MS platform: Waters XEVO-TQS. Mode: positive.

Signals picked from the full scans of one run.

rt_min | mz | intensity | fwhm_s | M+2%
7.92 | 454.171 | 2.5e7 | 8 | -
7.92 | 454.620 | 2.3e7 | 7 | -
7.92 | 454.556 | 2.1e7 | 9 | -
7.92 | 129.843 | 1.9e7 | 17 | -
7.92 | 130.163 | 1.8e7 | 16 | -
7.92 | 129.971 | 1.8e7 | 15 | -
7.92 | 130.035 | 1.8e7 | 18 | -
7.92 | 129.715 | 1.7e7 | 17 | -
7.92 | 130.356 | 1.6e7 | 16 | -
7.92 | 475.300 | 1.4e7 | 6 | -
7.92 | 475.428 | 1.2e7 | 7 | -
7.92 | 130.484 | 1.1e7 | 15 | -
7.92 | 454.812 | 1.1e7 | 7 | -
7.92 | 475.492 | 1.0e7 | 7 | -
7.94 | 453.211 | 9.4e7 | 7 | -
7.94 | 453.403 | 9.0e7 | 7 | -
7.94 | 453.275 | 8.6e7 | 7 | -
7.94 | 453.467 | 8.4e7 | 7 | -
7.94 | 453.083 | 7.7e7 | 8 | -
7.94 | 453.531 | 7.5e7 | 7 | -
7.94 | 452.955 | 7.3e7 | 7 | -
7.94 | 453.595 | 7.0e7 | 8 | -
7.94 | 452.891 | 6.1e7 | 8 | -
7.94 | 452.827 | 5.4e7 | 7 | -
7.94 | 453.723 | 5.0e7 | 7 | -
7.94 | 453.787 | 3.6e7 | 8 | -
7.94 | 453.851 | 3.4e7 | 8 | -
7.94 | 453.915 | 2.9e7 | 7 | -
7.94 | 452.763 | 2.6e7 | 10 | -
7.94 | 453.979 | 2.6e7 | 8 | -
7.94 | 454.043 | 2.5e7 | 7 | -
7.94 | 454.107 | 2.4e7 | 7 | -
7.94 | 454.427 | 2.4e7 | 7 | -
7.94 | 454.235 | 2.2e7 | 8 | -
7.94 | 454.492 | 2.1e7 | 8 | -
7.94 | 130.227 | 1.8e7 | 18 | -
7.94 | 130.292 | 1.6e7 | 19 | -
7.94 | 454.684 | 1.6e7 | 7 | -
7.94 | 129.779 | 1.5e7 | 20 | -
7.94 | 130.420 | 1.3e7 | 16 | -
7.94 | 475.172 | 1.3e7 | 7 | -
7.94 | 475.364 | 1.2e7 | 9 | -
7.94 | 474.980 | 1.1e7 | 6 | -
7.94 | 475.236 | 1.1e7 | 8 | -
7.94 | 475.044 | 1.0e7 | 8 | -
7.94 | 475.556 | 1.0e7 | 6 | -
7.94 | 475.108 | 1.0e7 | 8 | -
7.94 | 474.916 | 9.3e6 | 7 | -
7.94 | 474.852 | 8.3e6 | 8 | -
7.94 | 129.587 | 8.2e6 | 19 | -
7.95 | 454.748 | 1.1e7 | 7 | -
7.99 | 622.492 | 1.9e7 | 5 | -
7.99 | 622.107 | 1.9e7 | 5 | -
7.99 | 622.171 | 1.8e7 | 5 | -
7.99 | 622.363 | 1.8e7 | 5 | -
7.99 | 622.300 | 1.8e7 | 5 | -
7.99 | 622.236 | 1.8e7 | 5 | -
7.99 | 622.428 | 1.8e7 | 5 | -
7.99 | 622.556 | 1.6e7 | 5 | -
7.99 | 621.979 | 1.5e7 | 5 | -
7.99 | 622.043 | 1.4e7 | 5 | -
7.99 | 621.915 | 1.3e7 | 5 | -
7.99 | 622.620 | 1.3e7 | 5 | -
7.99 | 622.684 | 1.1e7 | 5 | -
7.99 | 622.812 | 1.0e7 | 4 | -
7.99 | 622.748 | 9.9e6 | 5 | -
8.12 | 666.091 | 1.4e7 | 5 | -
8.12 | 666.283 | 1.4e7 | 4 | -
8.12 | 666.411 | 1.3e7 | 4 | -
8.12 | 666.475 | 1.3e7 | 5 | -
8.12 | 666.155 | 1.3e7 | 4 | -
8.12 | 666.027 | 1.1e7 | 4 | -
8.12 | 666.603 | 1.1e7 | 6 | -
8.12 | 666.667 | 8.6e6 | 6 | -
8.14 | 666.219 | 1.4e7 | 4 | -
8.14 | 666.347 | 1.3e7 | 5 | -
8.14 | 666.539 | 1.3e7 | 5 | -
8.14 | 665.963 | 9.9e6 | 5 | -
8.22 | 148.863 | 8.0e6 | 37 | -
8.27 | 148.991 | 1.1e7 | 23 | -
8.35 | 228.270 | 9.1e6 | 79 | -
8.39 | 175.184 | 1.1e7 | 41 | -
8.42 | 322.464 | 1.0e7 | 41 | -
8.42 | 174.543 | 8.5e6 | 43 | -
8.44 | 251.451 | 8.9e6 | 41 | -
8.45 | 250.747 | 2.8e7 | 38 | -
8.45 | 176.913 | 8.3e6 | 83 | -
8.47 | 330.404 | 1.4e7 | 37 | -
8.47 | 322.400 | 1.2e7 | 37 | -
8.49 | 331.108 | 4.4e7 | 32 | -
8.49 | 331.236 | 3.9e7 | 36 | -
8.49 | 251.003 | 3.0e7 | 35 | -
8.49 | 253.180 | 2.0e7 | 39 | -
8.49 | 253.308 | 1.6e7 | 42 | -
8.49 | 329.699 | 1.5e7 | 35 | -
8.49 | 330.148 | 1.5e7 | 35 | -
8.49 | 328.035 | 1.5e7 | 39 | -
8.49 | 252.476 | 1.2e7 | 42 | -
8.50 | 99.231 | 6.6e7 | 31 | -
8.50 | 251.259 | 2.4e7 | 36 | -
8.50 | 252.924 | 2.1e7 | 33 | -
8.50 | 251.387 | 1.4e7 | 38 | -
8.50 | 175.248 | 9.5e6 | 35 | -
8.50 | 175.120 | 9.1e6 | 41 | -
8.50 | 304.855 | 8.6e6 | 44 | -
8.50 | 332.709 | 8.1e6 | 22 | -
8.52 | 330.852 | 4.4e7 | 33 | -
8.52 | 99.295 | 4.3e7 | 31 | -
8.52 | 98.462 | 4.2e7 | 33 | -
8.52 | 329.507 | 3.4e7 | 33 | -
8.52 | 251.067 | 3.0e7 | 34 | -
8.52 | 250.875 | 3.0e7 | 38 | -
8.52 | 250.811 | 3.0e7 | 36 | -
8.52 | 99.359 | 2.3e7 | 32 | -
8.52 | 253.116 | 2.1e7 | 36 | -
8.52 | 250.491 | 1.9e7 | 37 | -
8.52 | 329.892 | 1.7e7 | 32 | -
8.52 | 328.355 | 1.7e7 | 32 | -
8.52 | 327.650 | 1.7e7 | 35 | -
8.52 | 252.540 | 1.5e7 | 38 | -
8.52 | 322.528 | 8.6e6 | 50 | -
8.54 | 326.882 | 1.3e8 | 35 | -
8.54 | 328.995 | 1.3e8 | 34 | -
8.54 | 327.138 | 1.2e8 | 34 | -
8.54 | 326.818 | 1.2e8 | 34 | -
8.54 | 326.754 | 1.2e8 | 36 | -
8.54 | 327.266 | 1.2e8 | 35 | -
8.54 | 327.394 | 7.0e7 | 35 | -
8.54 | 330.788 | 4.4e7 | 35 | -
8.54 | 250.939 | 2.9e7 | 37 | -
8.54 | 250.683 | 2.8e7 | 33 | -
8.54 | 327.586 | 2.4e7 | 35 | -
8.54 | 252.732 | 2.0e7 | 36 | -
8.54 | 251.323 | 1.9e7 | 38 | -
8.54 | 252.668 | 1.8e7 | 38 | -
8.54 | 327.715 | 1.7e7 | 34 | -
8.54 | 327.907 | 1.6e7 | 34 | -
8.54 | 327.971 | 1.5e7 | 37 | -
8.54 | 330.340 | 1.2e7 | 35 | -
8.54 | 174.799 | 1.1e7 | 41 | -
8.54 | 174.735 | 1.0e7 | 44 | -
8.54 | 177.169 | 9.1e6 | 78 | -
8.54 | 174.607 | 8.6e6 | 36 | -
8.56 | 327.010 | 1.3e8 | 35 | -
8.56 | 326.946 | 1.3e8 | 36 | -
8.56 | 327.074 | 1.3e8 | 36 | -
8.56 | 328.931 | 1.3e8 | 34 | -
8.56 | 327.202 | 1.2e8 | 34 | -
8.56 | 328.739 | 1.2e8 | 34 | -
8.56 | 328.611 | 9.5e7 | 34 | -
8.56 | 328.547 | 8.4e7 | 34 | -
8.56 | 330.468 | 2.3e7 | 37 | -
8.56 | 328.227 | 1.5e7 | 38 | -
8.56 | 329.764 | 1.5e7 | 34 | -
8.56 | 174.991 | 1.4e7 | 35 | -
8.56 | 330.276 | 1.4e7 | 32 | -
8.56 | 322.336 | 1.1e7 | 41 | -
8.56 | 175.055 | 9.7e6 | 40 | -
8.56 | 176.785 | 8.1e6 | 79 | -
8.57 | 328.803 | 1.2e8 | 34 | -
8.57 | 326.626 | 1.0e8 | 36 | -
8.57 | 98.847 | 9.2e7 | 32 | -
8.57 | 99.039 | 8.6e7 | 31 | -
8.57 | 98.975 | 8.3e7 | 32 | -
8.57 | 98.719 | 8.3e7 | 32 | -
8.57 | 98.911 | 8.3e7 | 33 | -
8.57 | 98.783 | 7.9e7 | 33 | -
8.57 | 99.103 | 7.7e7 | 32 | -
8.57 | 99.167 | 7.6e7 | 34 | -
8.57 | 98.655 | 7.2e7 | 32 | -
8.57 | 98.591 | 6.5e7 | 34 | -
8.57 | 98.526 | 5.7e7 | 34 | -
8.57 | 327.458 | 4.7e7 | 36 | -
8.57 | 330.660 | 4.0e7 | 34 | -
8.57 | 326.434 | 3.7e7 | 32 | -
8.57 | 328.419 | 3.5e7 | 28 | -
8.57 | 327.522 | 3.2e7 | 35 | -
8.57 | 98.398 | 2.4e7 | 35 | -
8.57 | 328.163 | 1.5e7 | 37 | -
8.57 | 331.492 | 1.4e7 | 31 | -
8.57 | 322.208 | 1.1e7 | 37 | -
8.57 | 321.888 | 9.2e6 | 47 | -
8.57 | 321.824 | 8.1e6 | 64 | -
8.59 | 329.059 | 1.3e8 | 34 | -
8.59 | 329.123 | 1.3e8 | 34 | -
8.59 | 328.867 | 1.2e8 | 34 | -
8.59 | 329.187 | 1.2e8 | 34 | -
8.59 | 329.251 | 1.1e8 | 35 | -
8.59 | 326.498 | 7.5e7 | 33 | -
8.59 | 328.483 | 6.5e7 | 33 | -
8.59 | 330.596 | 3.4e7 | 35 | -
8.59 | 331.300 | 3.4e7 | 33 | -
8.59 | 330.532 | 3.1e7 | 31 | -
8.59 | 250.555 | 2.0e7 | 36 | -
8.59 | 329.956 | 1.6e7 | 31 | -
8.59 | 329.827 | 1.6e7 | 36 | -
8.59 | 330.084 | 1.6e7 | 33 | -
8.59 | 330.212 | 1.3e7 | 35 | -
8.59 | 174.671 | 1.1e7 | 38 | -
8.59 | 322.272 | 1.1e7 | 40 | -
